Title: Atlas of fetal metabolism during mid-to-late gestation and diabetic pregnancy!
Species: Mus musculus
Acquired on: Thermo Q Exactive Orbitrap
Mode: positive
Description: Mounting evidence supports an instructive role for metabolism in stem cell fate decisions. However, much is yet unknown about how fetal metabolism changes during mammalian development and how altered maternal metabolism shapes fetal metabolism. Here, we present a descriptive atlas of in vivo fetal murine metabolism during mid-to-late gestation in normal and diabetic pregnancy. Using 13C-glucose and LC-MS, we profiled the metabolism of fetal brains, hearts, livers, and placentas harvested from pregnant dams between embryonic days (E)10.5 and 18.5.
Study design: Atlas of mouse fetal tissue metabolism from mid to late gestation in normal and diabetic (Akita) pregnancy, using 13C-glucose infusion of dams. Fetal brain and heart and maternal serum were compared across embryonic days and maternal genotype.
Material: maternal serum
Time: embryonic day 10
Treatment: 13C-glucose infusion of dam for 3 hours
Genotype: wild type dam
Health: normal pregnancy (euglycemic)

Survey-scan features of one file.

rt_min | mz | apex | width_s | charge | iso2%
4.04 | 404.2168 | 1.0e5 | 26 | 1 | -
4.04 | 149.0595 | 8.4e4 | 25 | - | -
4.04 | 210.0498 | 8.0e4 | 29 | - | -
4.04 | 103.0545 | 7.7e4 | 25 | - | -
4.04 | 114.0350 | 7.5e4 | 35 | - | -
4.04 | 300.1737 | 7.2e4 | 32 | - | -
4.04 | 447.3572 | 7.2e4 | 19 | 1 | -
4.04 | 180.0322 | 7.0e4 | 31 | - | -
4.04 | 118.0652 | 5.0e4 | 29 | - | -
4.04 | 526.2172 | 4.9e4 | 25 | 1 | -
4.04 | 138.0547 | 4.3e4 | 41 | - | -
4.04 | 190.0859 | 4.3e4 | 25 | - | -
4.04 | 425.2246 | 4.1e4 | 31 | - | -
4.04 | 143.1177 | 4.1e4 | 35 | - | -
4.04 | 244.0629 | 3.9e4 | 22 | - | -
4.04 | 336.1912 | 3.7e4 | 35 | - | -
4.04 | 185.0568 | 3.6e4 | 35 | - | -
4.04 | 652.3741 | 3.3e4 | 26 | - | -
4.04 | 175.1075 | 3.3e4 | 48 | - | -
4.04 | 346.1307 | 3.3e4 | 26 | - | -
4.04 | 269.1489 | 2.8e4 | 26 | - | -
4.04 | 114.0716 | 2.8e4 | 29 | - | -
4.04 | 472.1802 | 2.7e4 | 16 | - | -
4.04 | 215.1021 | 2.6e4 | 87 | - | -
4.04 | 376.0409 | 2.6e4 | 38 | - | -
4.04 | 207.1126 | 2.3e4 | 19 | - | -
4.04 | 167.1129 | 2.2e4 | 13 | - | -
4.04 | 152.0374 | 2.2e4 | 19 | - | -
4.04 | 297.1436 | 2.1e4 | 19 | - | -
4.04 | 316.1609 | 2.0e4 | 48 | - | -
4.04 | 259.0530 | 1.8e4 | 44 | - | -
4.04 | 254.1226 | 1.8e4 | 19 | - | -
4.04 | 338.1700 | 1.8e4 | 22 | - | -
4.04 | 773.2839 | 1.4e4 | 16 | - | -
4.10 | 88.0758 | 3.5e5 | 13 | - | -
4.10 | 166.1418 | 2.8e5 | 13 | - | -
4.10 | 210.1244 | 2.3e5 | 35 | - | -
4.10 | 166.0801 | 2.1e5 | 22 | - | -
4.10 | 166.0306 | 1.8e5 | 22 | 1 | -
4.10 | 166.0645 | 1.2e5 | 32 | - | -
4.10 | 298.1136 | 1.2e5 | 35 | - | -
4.10 | 212.1774 | 9.2e4 | 32 | - | -
4.10 | 212.0863 | 8.0e4 | 68 | - | -
4.10 | 125.0708 | 6.1e4 | 247 | - | -
4.10 | 213.0939 | 5.7e4 | 118 | - | -
4.10 | 266.1398 | 5.6e4 | 19 | - | -
4.10 | 131.0490 | 5.2e4 | 22 | - | -
4.10 | 166.0769 | 4.7e4 | 38 | - | -
4.10 | 301.1384 | 4.4e4 | 35 | - | -
4.10 | 213.1345 | 4.1e4 | 29 | - | -
4.10 | 297.1640 | 3.7e4 | 22 | - | -
4.10 | 184.1174 | 3.0e4 | 22 | - | -
4.10 | 120.1153 | 3.0e4 | 22 | - | -
4.10 | 193.1332 | 2.8e4 | 93 | - | -
4.10 | 258.1331 | 2.6e4 | 51 | - | -
4.10 | 150.0759 | 2.5e4 | 29 | - | -
4.10 | 422.2147 | 2.4e4 | 16 | - | -
4.10 | 350.1199 | 2.3e4 | 39 | - | -
4.10 | 77.0384 | 2.2e4 | 19 | - | -
4.10 | 156.0652 | 1.9e4 | 52 | - | -
4.10 | 415.2100 | 1.7e4 | 68 | - | -
4.15 | 162.0758 | 2.5e5 | 35 | 1 | -
4.15 | 166.0285 | 2.1e5 | 22 | - | -
4.15 | 119.0703 | 1.8e5 | 22 | - | -
4.15 | 258.0803 | 8.9e4 | 22 | - | -
4.15 | 212.0114 | 8.3e4 | 52 | - | -
4.15 | 302.1589 | 7.1e4 | 19 | - | -
4.15 | 166.1013 | 6.4e4 | 19 | - | -
4.15 | 173.0665 | 5.4e4 | 29 | - | -
4.15 | 166.0551 | 4.2e4 | 19 | - | -
4.15 | 101.0599 | 3.8e4 | 22 | - | -
4.15 | 382.1993 | 3.4e4 | 79 | - | -
4.15 | 114.0583 | 3.4e4 | 26 | - | -
4.15 | 212.1168 | 3.2e4 | 22 | - | -
4.15 | 227.1383 | 3.1e4 | 48 | - | -
4.15 | 406.1324 | 2.8e4 | 13 | - | -
4.15 | 324.1277 | 2.7e4 | 35 | - | -
4.15 | 338.1447 | 2.7e4 | 16 | - | -
4.15 | 446.2172 | 2.7e4 | 13 | - | -
4.15 | 158.0642 | 2.6e4 | 19 | - | -
4.15 | 410.2160 | 2.5e4 | 25 | - | -
4.15 | 406.1849 | 2.2e4 | 16 | - | -
4.15 | 480.1612 | 2.1e4 | 32 | - | -
4.15 | 247.0919 | 2.1e4 | 19 | - | -
4.15 | 191.1062 | 1.5e4 | 51 | - | -
4.21 | 781.2537 | 1.9e5 | 25 | 1 | 14
4.21 | 88.0537 | 1.2e5 | 19 | - | -
4.21 | 159.0623 | 6.2e4 | 25 | - | -
4.21 | 316.1358 | 5.2e4 | 41 | 1 | -
4.21 | 298.1661 | 4.8e4 | 22 | - | -
4.21 | 166.0989 | 4.6e4 | 22 | - | -
4.21 | 281.1395 | 3.5e4 | 19 | - | -
4.21 | 257.0839 | 1.8e4 | 16 | - | -
4.26 | 299.1626 | 1.5e5 | 16 | - | -
4.26 | 369.3463 | 6.7e4 | 16 | - | -
4.26 | 326.2063 | 5.9e4 | 12 | - | -
4.26 | 252.1242 | 5.4e4 | 22 | - | -
4.26 | 237.1133 | 3.1e4 | 13 | - | -
4.26 | 250.1040 | 2.8e4 | 22 | - | -
4.26 | 253.1434 | 2.7e4 | 13 | - | -
4.31 | 302.1238 | 1.5e5 | 22 | 1 | -
4.31 | 254.1398 | 9.9e4 | 19 | - | -
4.31 | 175.0709 | 7.1e4 | 25 | - | -
4.31 | 89.0730 | 5.5e4 | 16 | - | -
4.31 | 194.0477 | 4.6e4 | 38 | - | -
4.31 | 208.0983 | 4.5e4 | 16 | - | -
4.31 | 210.1139 | 4.4e4 | 12 | - | -
4.31 | 132.0793 | 3.9e4 | 22 | - | -
4.31 | 178.0858 | 3.3e4 | 42 | - | -
4.31 | 115.1230 | 2.5e4 | 86 | - | -
4.31 | 137.0636 | 2.2e4 | 19 | - | -
4.31 | 164.0372 | 2.2e4 | 12 | - | -
4.31 | 158.0964 | 2.1e4 | 48 | - | -
4.31 | 232.0633 | 2.0e4 | 22 | - | -
4.31 | 138.0426 | 1.8e4 | 19 | - | -
4.31 | 263.0883 | 1.8e4 | 51 | - | -
4.36 | 132.0601 | 1.7e5 | 12 | - | -
4.36 | 262.1641 | 1.6e5 | 39 | 1 | -
4.36 | 268.1746 | 1.2e5 | 16 | - | -
4.36 | 174.0756 | 9.0e4 | 32 | - | -
4.36 | 240.1084 | 7.5e4 | 38 | - | -
4.36 | 132.0910 | 6.3e4 | 54 | - | -
4.36 | 361.1382 | 4.0e4 | 41 | - | -
4.36 | 245.1377 | 3.9e4 | 35 | - | -
4.36 | 144.1199 | 3.9e4 | 32 | - | -
4.36 | 368.2072 | 3.7e4 | 16 | - | -
4.36 | 293.1697 | 3.5e4 | 12 | - | -
4.36 | 350.1435 | 3.1e4 | 25 | - | -
4.36 | 412.2333 | 2.8e4 | 12 | - | -
4.36 | 129.1022 | 2.7e4 | 22 | - | -
4.36 | 372.1480 | 2.6e4 | 16 | - | -
4.36 | 148.0601 | 2.5e4 | 48 | - | -
4.36 | 76.0398 | 2.4e4 | 19 | - | -
4.36 | 312.1457 | 2.3e4 | 12 | - | -
4.36 | 329.0834 | 2.1e4 | 32 | - | -
4.41 | 343.1885 | 3.5e5 | 38 | 1 | -
4.41 | 221.0914 | 2.5e5 | 29 | 1 | -
4.41 | 212.1115 | 2.1e5 | 16 | - | -
4.41 | 370.2325 | 1.9e5 | 41 | - | -
4.41 | 193.0943 | 1.4e5 | 70 | - | -
4.41 | 118.0499 | 1.4e5 | 13 | - | -
4.41 | 326.1798 | 9.8e4 | 13 | - | -
4.41 | 232.1284 | 9.5e4 | 25 | - | -
4.41 | 376.2317 | 8.9e4 | 29 | - | -
4.41 | 88.0666 | 7.7e4 | 19 | - | -
4.41 | 258.0939 | 7.4e4 | 28 | - | -
4.41 | 87.1002 | 6.7e4 | 44 | - | -
4.41 | 148.0964 | 6.2e4 | 32 | - | -
4.41 | 492.2323 | 4.5e4 | 19 | - | -
4.41 | 205.1171 | 4.4e4 | 25 | - | -
4.41 | 470.2388 | 3.7e4 | 19 | - | -
4.41 | 269.0736 | 3.3e4 | 32 | - | -
4.41 | 204.0861 | 3.0e4 | 96 | - | -
4.41 | 372.2008 | 3.0e4 | 22 | - | -
4.41 | 180.0862 | 2.9e4 | 13 | - | -
4.41 | 162.0216 | 2.5e4 | 13 | - | -
4.41 | 184.0577 | 2.4e4 | 16 | - | -
4.41 | 203.0810 | 2.3e4 | 25 | - | -
4.41 | 213.1593 | 1.7e4 | 90 | - | -
4.41 | 141.1131 | 1.7e4 | 64 | - | -
4.47 | 132.1191 | 2.7e5 | 29 | - | -
4.47 | 132.0965 | 2.1e5 | 47 | - | -
4.47 | 133.0989 | 1.3e5 | 44 | - | -
4.47 | 168.0763 | 1.1e5 | 35 | - | -
4.47 | 205.1190 | 9.7e4 | 38 | - | -
4.47 | 132.1084 | 8.9e4 | 51 | - | -
4.47 | 413.3724 | 5.6e4 | 19 | - | -
4.47 | 233.0416 | 5.2e4 | 32 | - | -
4.47 | 192.0650 | 4.8e4 | 26 | - | -
4.47 | 445.1637 | 4.0e4 | 70 | - | -
4.47 | 420.1786 | 3.5e4 | 26 | - | -
4.47 | 210.0786 | 3.5e4 | 35 | - | -
4.47 | 618.3899 | 3.3e4 | 22 | - | -
4.47 | 219.1696 | 2.8e4 | 13 | - | -
4.47 | 325.1426 | 2.2e4 | 41 | - | -
4.47 | 411.1460 | 1.6e4 | 19 | - | -
4.52 | 159.0274 | 1.5e5 | 29 | - | -
4.52 | 455.1871 | 1.4e5 | 22 | 1 | -
4.52 | 341.1556 | 1.4e5 | 16 | - | -
4.52 | 231.0734 | 1.0e5 | 29 | - | -
4.52 | 121.0564 | 8.9e4 | 13 | - | -
4.52 | 261.1201 | 6.0e4 | 47 | - | -
4.52 | 117.1386 | 5.7e4 | 28 | - | -
4.52 | 364.1353 | 5.4e4 | 22 | - | -
4.52 | 514.3110 | 5.0e4 | 47 | - | -
4.52 | 200.1755 | 2.7e4 | 13 | - | -
4.52 | 176.0654 | 2.6e4 | 19 | - | -
4.52 | 136.0754 | 2.2e4 | 29 | - | -
4.52 | 161.0917 | 1.8e4 | 29 | - | -
4.52 | 231.1075 | 1.7e4 | 22 | - | -
4.52 | 150.1121 | 1.5e4 | 20 | - | -
4.57 | 132.0837 | 2.3e5 | 13 | - | -
4.57 | 204.1355 | 1.0e5 | 38 | - | -
4.57 | 85.0280 | 9.5e4 | 22 | - | -
4.57 | 204.1068 | 9.4e4 | 32 | - | -
4.57 | 121.0358 | 9.2e4 | 32 | - | -
4.57 | 204.0982 | 8.0e4 | 26 | - | -
4.57 | 250.0790 | 6.1e4 | 16 | - | -
4.57 | 175.0012 | 4.0e4 | 29 | - | -
4.57 | 241.0788 | 2.3e4 | 32 | - | -
